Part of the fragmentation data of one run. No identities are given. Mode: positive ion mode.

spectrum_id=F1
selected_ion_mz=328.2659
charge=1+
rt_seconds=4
m/z:75.0252 intensity:53
m/z:117.0738 intensity:100
m/z:286.2189 intensity:35
m/z:328.2675 intensity:61
$$$$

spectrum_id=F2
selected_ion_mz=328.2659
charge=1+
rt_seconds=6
m/z:75.0254 intensity:27
m/z:117.0729 intensity:100
m/z:118.0710 intensity:4
m/z:286.2198 intensity:28
m/z:328.2664 intensity:94
$$$$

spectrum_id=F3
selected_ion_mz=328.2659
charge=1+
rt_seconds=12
m/z:75.0257 intensity:51
m/z:117.0731 intensity:100
m/z:286.2195 intensity:38
m/z:328.2663 intensity:77
$$$$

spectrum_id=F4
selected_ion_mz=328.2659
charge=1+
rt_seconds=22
m/z:75.0256 intensity:41
m/z:117.0730 intensity:100
m/z:286.2195 intensity:28
m/z:328.2664 intensity:75
$$$$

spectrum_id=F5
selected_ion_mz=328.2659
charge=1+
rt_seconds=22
m/z:75.0256 intensity:100
m/z:117.0725 intensity:29
m/z:242.2283 intensity:6
m/z:286.2175 intensity:34
$$$$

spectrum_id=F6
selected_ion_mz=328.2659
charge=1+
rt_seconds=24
m/z:75.0254 intensity:30
m/z:117.0733 intensity:100
m/z:286.2184 intensity:26
m/z:328.2666 intensity:87
$$$$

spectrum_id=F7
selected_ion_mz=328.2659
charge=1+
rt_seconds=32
m/z:75.0252 intensity:19
m/z:117.0714 intensity:100
m/z:286.2182 intensity:29
m/z:295.8344 intensity:5
m/z:328.2667 intensity:90
$$$$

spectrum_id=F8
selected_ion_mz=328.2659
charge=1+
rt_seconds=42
m/z:75.0252 intensity:50
m/z:117.0729 intensity:99
m/z:286.2197 intensity:38
m/z:328.2666 intensity:100
$$$$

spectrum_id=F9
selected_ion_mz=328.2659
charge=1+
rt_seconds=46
m/z:75.0255 intensity:48
m/z:117.0719 intensity:94
m/z:286.2191 intensity:22
m/z:286.8851 intensity:4
m/z:328.2664 intensity:100
$$$$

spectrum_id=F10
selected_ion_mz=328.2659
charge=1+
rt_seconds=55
m/z:75.0253 intensity:55
m/z:117.0719 intensity:100
m/z:286.2179 intensity:22
m/z:328.2664 intensity:84
$$$$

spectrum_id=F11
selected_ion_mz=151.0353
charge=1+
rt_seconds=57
m/z:66.0187 intensity:42
m/z:68.9823 intensity:29
m/z:110.0088 intensity:100
$$$$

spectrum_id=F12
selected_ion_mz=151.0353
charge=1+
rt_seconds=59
m/z:66.0181 intensity:43
m/z:68.9819 intensity:31
m/z:110.0082 intensity:100
$$$$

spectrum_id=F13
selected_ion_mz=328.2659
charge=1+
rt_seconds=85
m/z:75.0257 intensity:58
m/z:117.0731 intensity:100
m/z:178.0844 intensity:4
m/z:245.0503 intensity:6
m/z:250.0692 intensity:5
m/z:282.1288 intensity:5
m/z:286.2159 intensity:37
m/z:292.1159 intensity:8
m/z:310.0918 intensity:5
m/z:310.1279 intensity:20
m/z:310.9377 intensity:4
m/z:328.2668 intensity:80
$$$$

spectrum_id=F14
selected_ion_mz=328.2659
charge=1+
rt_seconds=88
m/z:75.0252 intensity:65
m/z:117.0723 intensity:100
m/z:120.0645 intensity:11
m/z:166.0848 intensity:5
m/z:178.0849 intensity:7
m/z:213.0822 intensity:5
m/z:216.1004 intensity:4
m/z:282.1293 intensity:5
m/z:286.2180 intensity:19
m/z:292.1192 intensity:10
m/z:306.0251 intensity:5
m/z:310.1290 intensity:48
m/z:328.2647 intensity:89
$$$$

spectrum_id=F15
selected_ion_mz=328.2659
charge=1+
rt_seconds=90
m/z:75.0253 intensity:50
m/z:117.0725 intensity:100
m/z:166.0861 intensity:6
m/z:178.0864 intensity:9
m/z:282.1283 intensity:4
m/z:283.9744 intensity:5
m/z:286.2186 intensity:24
m/z:292.1175 intensity:24
m/z:294.0894 intensity:5
m/z:310.1291 intensity:52
m/z:328.2656 intensity:86
$$$$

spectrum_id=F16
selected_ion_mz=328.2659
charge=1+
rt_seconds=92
m/z:75.0256 intensity:44
m/z:117.0734 intensity:91
m/z:140.0608 intensity:5
m/z:178.0875 intensity:8
m/z:284.1697 intensity:4
m/z:286.2205 intensity:20
m/z:310.1276 intensity:47
m/z:319.1494 intensity:5
m/z:328.2655 intensity:100
$$$$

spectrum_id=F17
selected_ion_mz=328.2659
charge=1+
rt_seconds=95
m/z:75.0258 intensity:100
m/z:117.0719 intensity:31
m/z:286.2189 intensity:40
$$$$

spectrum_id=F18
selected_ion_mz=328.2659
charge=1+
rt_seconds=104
m/z:75.0257 intensity:63
m/z:117.0729 intensity:100
m/z:178.0890 intensity:5
m/z:241.9283 intensity:4
m/z:286.2157 intensity:33
m/z:328.2657 intensity:92
$$$$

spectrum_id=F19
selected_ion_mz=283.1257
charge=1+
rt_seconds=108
m/z:72.0819 intensity:7
m/z:84.0810 intensity:22
m/z:95.0323 intensity:10
m/z:100.0229 intensity:10
m/z:127.0381 intensity:11
m/z:135.0410 intensity:19
m/z:156.0726 intensity:8
m/z:182.0778 intensity:85
m/z:250.1182 intensity:11
m/z:266.1538 intensity:10
m/z:283.1238 intensity:100
$$$$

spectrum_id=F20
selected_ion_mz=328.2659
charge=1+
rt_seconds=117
m/z:75.0254 intensity:100
m/z:117.0716 intensity:46
m/z:286.2197 intensity:18
m/z:328.2629 intensity:7
$$$$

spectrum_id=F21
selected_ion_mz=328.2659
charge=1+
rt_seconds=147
m/z:75.0253 intensity:40
m/z:117.0720 intensity:100
m/z:286.2198 intensity:36
m/z:328.2658 intensity:76
$$$$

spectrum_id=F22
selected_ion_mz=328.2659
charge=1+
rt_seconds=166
m/z:75.0256 intensity:100
m/z:117.0718 intensity:38
m/z:286.2190 intensity:23
$$$$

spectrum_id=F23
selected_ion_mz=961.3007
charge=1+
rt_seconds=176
m/z:164.1049 intensity:5
m/z:282.9888 intensity:3
m/z:565.1049 intensity:3
m/z:635.1459 intensity:3
m/z:677.1668 intensity:20
m/z:771.2037 intensity:5
m/z:831.2402 intensity:5
m/z:849.2461 intensity:4
m/z:872.2869 intensity:4
m/z:925.2642 intensity:3
m/z:943.2927 intensity:30
m/z:943.3500 intensity:4
m/z:944.2932 intensity:3
m/z:961.3048 intensity:100
$$$$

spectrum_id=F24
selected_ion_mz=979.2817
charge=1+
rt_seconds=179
m/z:204.0936 intensity:2
m/z:316.9755 intensity:2
m/z:349.0116 intensity:1
m/z:583.0994 intensity:4
m/z:583.4833 intensity:2
m/z:677.1396 intensity:5
m/z:695.1420 intensity:11
m/z:696.1306 intensity:2
m/z:867.2376 intensity:3
m/z:961.2795 intensity:8
m/z:961.6435 intensity:2
m/z:973.0151 intensity:2
m/z:973.9543 intensity:1
m/z:979.2801 intensity:100
$$$$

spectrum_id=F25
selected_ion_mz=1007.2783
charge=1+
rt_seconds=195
m/z:939.2892 intensity:100
m/z:940.2920 intensity:10
m/z:944.2956 intensity:11
m/z:961.2731 intensity:27
m/z:962.2726 intensity:5
$$$$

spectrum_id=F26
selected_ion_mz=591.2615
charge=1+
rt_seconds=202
m/z:128.0683 intensity:6
m/z:135.0422 intensity:15
m/z:136.0348 intensity:15
m/z:158.0806 intensity:10
m/z:178.0702 intensity:7
m/z:180.0634 intensity:17
m/z:181.1350 intensity:5
m/z:197.1270 intensity:22
m/z:213.0824 intensity:7
m/z:279.0943 intensity:7
m/z:289.1145 intensity:13
m/z:290.1218 intensity:11
m/z:307.1255 intensity:100
m/z:485.0577 intensity:6
$$$$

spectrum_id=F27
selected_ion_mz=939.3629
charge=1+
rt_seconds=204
m/z:922.3361 intensity:100
m/z:922.7850 intensity:5
m/z:923.5726 intensity:6
$$$$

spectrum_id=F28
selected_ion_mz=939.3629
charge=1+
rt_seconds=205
m/z:234.0643 intensity:32
m/z:236.0820 intensity:24
m/z:345.0392 intensity:43
m/z:413.0532 intensity:25
m/z:447.1725 intensity:17
m/z:487.1434 intensity:62
m/z:494.1329 intensity:63
m/z:620.1922 intensity:37
m/z:631.8878 intensity:28
m/z:638.1983 intensity:17
m/z:709.0090 intensity:34
m/z:904.3358 intensity:100
m/z:922.3416 intensity:47
m/z:923.9297 intensity:24
$$$$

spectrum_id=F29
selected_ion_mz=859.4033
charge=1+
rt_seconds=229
m/z:203.1160 intensity:3
m/z:291.1317 intensity:10
m/z:307.1250 intensity:22
m/z:414.1992 intensity:2
m/z:419.1752 intensity:3
m/z:420.1713 intensity:2
m/z:479.2077 intensity:4
m/z:575.2687 intensity:47
m/z:576.2692 intensity:5
m/z:591.2614 intensity:19
m/z:609.2586 intensity:2
m/z:841.3967 intensity:2
m/z:842.4042 intensity:4
m/z:859.4042 intensity:100
$$$$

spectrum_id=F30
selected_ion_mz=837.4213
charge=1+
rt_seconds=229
m/z:173.0918 intensity:6
m/z:239.1399 intensity:3
m/z:269.1505 intensity:7
m/z:285.1420 intensity:3
m/z:381.1982 intensity:3
m/z:457.2300 intensity:6
m/z:535.2694 intensity:3
m/z:551.2693 intensity:2
m/z:553.2874 intensity:17
m/z:569.2787 intensity:16
m/z:725.3680 intensity:14
m/z:819.4106 intensity:8
m/z:820.4150 intensity:2
m/z:837.4215 intensity:100
$$$$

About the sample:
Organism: Penicillium atrosanguineum
Instrument: 6545 Q-TOF LC/MS
Preparation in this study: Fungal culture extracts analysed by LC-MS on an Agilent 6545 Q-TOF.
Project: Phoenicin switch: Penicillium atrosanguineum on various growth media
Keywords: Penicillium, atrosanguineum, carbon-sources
